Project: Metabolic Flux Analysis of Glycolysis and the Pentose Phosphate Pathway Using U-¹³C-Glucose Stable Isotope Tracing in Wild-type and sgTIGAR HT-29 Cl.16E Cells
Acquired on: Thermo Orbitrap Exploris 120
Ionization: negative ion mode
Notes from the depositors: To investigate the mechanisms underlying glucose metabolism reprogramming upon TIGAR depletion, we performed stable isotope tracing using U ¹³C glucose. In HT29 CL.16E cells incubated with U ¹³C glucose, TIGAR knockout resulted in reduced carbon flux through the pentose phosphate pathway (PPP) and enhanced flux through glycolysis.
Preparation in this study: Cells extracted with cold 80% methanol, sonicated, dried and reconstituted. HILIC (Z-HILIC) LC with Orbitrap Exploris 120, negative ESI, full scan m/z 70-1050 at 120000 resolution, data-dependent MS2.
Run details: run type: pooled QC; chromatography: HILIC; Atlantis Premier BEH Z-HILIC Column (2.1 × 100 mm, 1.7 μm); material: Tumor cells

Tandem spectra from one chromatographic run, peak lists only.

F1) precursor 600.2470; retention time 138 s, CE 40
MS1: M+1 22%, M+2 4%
Strong (25-100%)	283.164,203.087,202.079,201.071,130.087
Weak (0-25%)	521.693,437.229,212.090,201.050,61.988

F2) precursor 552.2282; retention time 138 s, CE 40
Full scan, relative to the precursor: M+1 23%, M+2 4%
Strong (25-100%)	203.087,202.079
Weak (0-25%)	534.671,317.145,283.164,203.052,202.977,202.058,201.072,164.072,147.046,130.087

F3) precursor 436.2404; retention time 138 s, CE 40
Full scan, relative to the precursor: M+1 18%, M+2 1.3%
Strong (25-100%)	283.164,203.087,202.079,130.087
Weak (0-25%)	272.099,256.899,202.979,201.989,201.072,201.027,59.014

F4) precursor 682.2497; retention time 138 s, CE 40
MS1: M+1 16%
Strong (25-100%)	203.087,202.079,201.071,130.087
Weak (0-25%)	428.278,283.164,212.091,202.978,202.103,201.026,123.974,118.062,61.988

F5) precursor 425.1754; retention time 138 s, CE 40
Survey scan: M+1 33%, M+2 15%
Strong (25-100%)	203.087,202.079,201.072,130.087
Weak (0-25%)	364.075,359.304,343.172,272.100,202.103,202.057,190.042

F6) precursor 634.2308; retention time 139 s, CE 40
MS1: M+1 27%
Strong (25-100%)	203.087,202.079,201.072
Weak (0-25%)	401.026,317.148,283.163,212.092,203.052,202.979,202.103,164.072,147.046,130.087,102.102

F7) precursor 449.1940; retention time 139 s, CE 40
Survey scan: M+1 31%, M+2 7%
Strong (25-100%)	203.087,202.079
Weak (0-25%)	449.190,384.042,342.996,336.110,318.103,219.083,207.032,205.016,201.072,189.021,153.957,130.087

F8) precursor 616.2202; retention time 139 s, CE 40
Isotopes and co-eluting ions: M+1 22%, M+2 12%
Strong (25-100%)	203.087,202.079,201.071,130.087
Weak (0-25%)	283.164,233.998,212.090,202.977,202.103,201.026,61.988

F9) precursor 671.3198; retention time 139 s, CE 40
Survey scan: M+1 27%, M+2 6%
Strong (25-100%)	203.087,202.079,130.087
Weak (0-25%)	429.260,283.164,268.725,212.090,201.072,155.203,61.989,58.923

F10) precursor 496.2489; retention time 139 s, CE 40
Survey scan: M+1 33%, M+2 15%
Strong (25-100%)	203.087,202.079,130.087
Weak (0-25%)	414.248,343.172,203.055,203.029,202.103,202.058,201.071

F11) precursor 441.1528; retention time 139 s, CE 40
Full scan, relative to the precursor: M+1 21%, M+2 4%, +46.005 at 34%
Strong (25-100%)	203.087,202.079,130.087
Weak (0-25%)	419.346,359.150,288.078,203.052,201.072,112.029,96.961

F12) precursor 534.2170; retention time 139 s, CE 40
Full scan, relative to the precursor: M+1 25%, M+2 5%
Strong (25-100%)	203.087,202.079,130.088
Weak (0-25%)	347.393,283.164,212.090,202.058,201.072,61.988

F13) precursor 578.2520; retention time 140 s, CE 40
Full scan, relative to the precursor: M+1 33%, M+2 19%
Strong (25-100%)	203.087,202.079,201.071
Weak (0-25%)	414.248,343.172,272.098,130.088,120.072,107.950,61.989

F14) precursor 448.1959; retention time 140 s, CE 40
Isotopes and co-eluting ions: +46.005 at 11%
Strong (25-100%)	203.087,202.079,130.088
Weak (0-25%)	317.103,284.169,283.164,273.113,220.013,215.813,212.091,201.072,186.008,131.091,102.934

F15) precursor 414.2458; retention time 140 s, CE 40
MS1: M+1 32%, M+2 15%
Strong (25-100%)	203.087,202.079,201.072
Weak (0-25%)	414.248,202.053,201.026,152.014,130.088,56.973

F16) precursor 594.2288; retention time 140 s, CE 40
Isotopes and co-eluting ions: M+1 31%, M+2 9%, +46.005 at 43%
Strong (25-100%)	203.087,202.079,201.071
Weak (0-25%)	499.711,430.220,359.151,357.444,343.172,265.992,208.831,202.978,202.114,130.087,121.031,98.061

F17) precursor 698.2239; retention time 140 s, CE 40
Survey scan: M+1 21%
Strong (25-100%)	203.087,202.079,201.072
Weak (0-25%)	283.165,247.071,212.091,130.087,61.988

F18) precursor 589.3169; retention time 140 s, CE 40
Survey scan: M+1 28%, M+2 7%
Strong (25-100%)	203.087,202.079,201.071,130.087
Weak (0-25%)	376.294,343.173,283.164,272.099,202.057,202.054,94.001,57.082

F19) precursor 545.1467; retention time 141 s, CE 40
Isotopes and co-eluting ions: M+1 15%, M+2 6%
Strong (25-100%)	203.087,202.079,201.072
Weak (0-25%)	315.064,283.165,212.091,203.053,202.058,165.998,130.087,61.988

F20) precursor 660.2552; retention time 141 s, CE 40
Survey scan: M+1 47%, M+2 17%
Strong (25-100%)	203.087,202.079,201.071
Weak (0-25%)	653.910,414.247,343.173,262.310,252.228,202.979,202.103,201.023,180.925,130.088,61.989

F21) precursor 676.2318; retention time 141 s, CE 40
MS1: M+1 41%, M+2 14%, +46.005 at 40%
Strong (25-100%)	203.087,202.079,201.072
Weak (0-25%)	580.380,359.150,288.075,202.978,201.028,130.087,61.989

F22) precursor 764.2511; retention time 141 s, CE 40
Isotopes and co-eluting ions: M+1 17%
Strong (25-100%)	203.087,202.079
Weak (0-25%)	583.061,493.394,289.989,283.165,245.852,216.856,212.089,201.071,130.088

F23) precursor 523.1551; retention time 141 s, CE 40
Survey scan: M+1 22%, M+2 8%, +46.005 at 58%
Strong (25-100%)	203.087,202.079
Weak (0-25%)	359.151,288.076,201.072,201.023,167.848,130.087,61.988,60.073,60.028

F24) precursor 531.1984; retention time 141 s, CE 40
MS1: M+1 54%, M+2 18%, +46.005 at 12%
Strong (25-100%)	203.087,202.079,201.072
Weak (0-25%)	203.052,202.103,202.059,201.035,178.863,130.088,87.906

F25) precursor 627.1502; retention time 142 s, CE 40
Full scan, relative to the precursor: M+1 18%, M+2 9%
Strong (25-100%)	203.087,202.079
Weak (0-25%)	622.705,283.164,212.090,201.891,201.072,130.087,61.989

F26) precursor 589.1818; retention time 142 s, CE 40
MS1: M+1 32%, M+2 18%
Strong (25-100%)	203.087,202.079,201.072
Weak (0-25%)	528.731,473.361,425.175,343.174,283.166,272.099,202.978,202.103,202.054,130.088,59.014

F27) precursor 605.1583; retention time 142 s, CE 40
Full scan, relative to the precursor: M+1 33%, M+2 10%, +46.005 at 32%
Strong (25-100%)	203.087,202.079,201.072
Weak (0-25%)	359.149,288.077,202.978,202.059,163.201,130.087,61.988

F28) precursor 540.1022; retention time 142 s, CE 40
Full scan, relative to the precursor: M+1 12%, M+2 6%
Strong (25-100%)	203.087,202.079
Weak (0-25%)	257.074,212.091,202.058,201.072,141.017,130.088,88.887,59.014

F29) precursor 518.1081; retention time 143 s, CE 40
Strong (25-100%)	203.087,202.079
Weak (0-25%)	421.397,363.258,283.164,272.100,249.979,235.042,202.978,201.071,201.025,130.087,118.138,59.014,57.057

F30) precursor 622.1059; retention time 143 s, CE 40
Strong (25-100%)	203.087,202.079,201.072
Weak (0-25%)	547.919,531.748,273.274,212.092,202.027,141.017,130.088,68.007,67.068,62.016

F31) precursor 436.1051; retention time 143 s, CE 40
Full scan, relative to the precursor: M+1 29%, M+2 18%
Strong (25-100%)	203.087,202.079,201.072
Weak (0-25%)	272.098,201.890,176.894,130.088,59.014

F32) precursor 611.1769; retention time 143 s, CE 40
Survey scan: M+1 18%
Strong (25-100%)	203.087,202.079
Weak (0-25%)	425.932,417.508,212.091,201.072,130.088

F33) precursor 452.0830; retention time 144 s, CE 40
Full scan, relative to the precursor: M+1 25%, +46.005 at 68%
Strong (25-100%)	203.087,202.079
Weak (0-25%)	415.185,288.077,217.004,202.103,201.072,130.088,116.062

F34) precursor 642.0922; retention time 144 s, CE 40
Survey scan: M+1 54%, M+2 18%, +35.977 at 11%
Strong (25-100%)	203.087,202.079
Weak (0-25%)	475.031,201.072,200.966,187.121,153.059,151.150,116.110,78.876,61.989

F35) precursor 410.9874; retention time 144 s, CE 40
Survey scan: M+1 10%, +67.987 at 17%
Strong (25-100%)	203.087,202.079
Weak (0-25%)	246.982,210.897,201.071,141.017,59.014

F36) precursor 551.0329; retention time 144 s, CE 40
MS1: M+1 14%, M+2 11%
Strong (25-100%)	203.087,202.079
Weak (0-25%)	502.170,337.716,201.072,179.846,141.017,59.014

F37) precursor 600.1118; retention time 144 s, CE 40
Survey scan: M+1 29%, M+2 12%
Strong (25-100%)	203.087,202.079
Weak (0-25%)	316.220,209.801,201.072

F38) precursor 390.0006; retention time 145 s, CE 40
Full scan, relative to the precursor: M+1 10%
Strong (25-100%)	203.087,202.079
Weak (0-25%)	345.686,228.230,203.051,201.071,143.992,61.989

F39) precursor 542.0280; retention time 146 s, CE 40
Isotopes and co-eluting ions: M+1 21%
Strong (25-100%)	203.087,202.079,201.072
Weak (0-25%)	298.238,214.015,203.053,157.963,132.013,81.941,61.989,59.014

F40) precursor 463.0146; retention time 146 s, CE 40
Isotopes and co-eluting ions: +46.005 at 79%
Strong (25-100%)	203.087,202.079,201.072
Weak (0-25%)	380.161,370.363,326.722,219.081,217.005,202.978,201.026,187.173,61.989,59.014
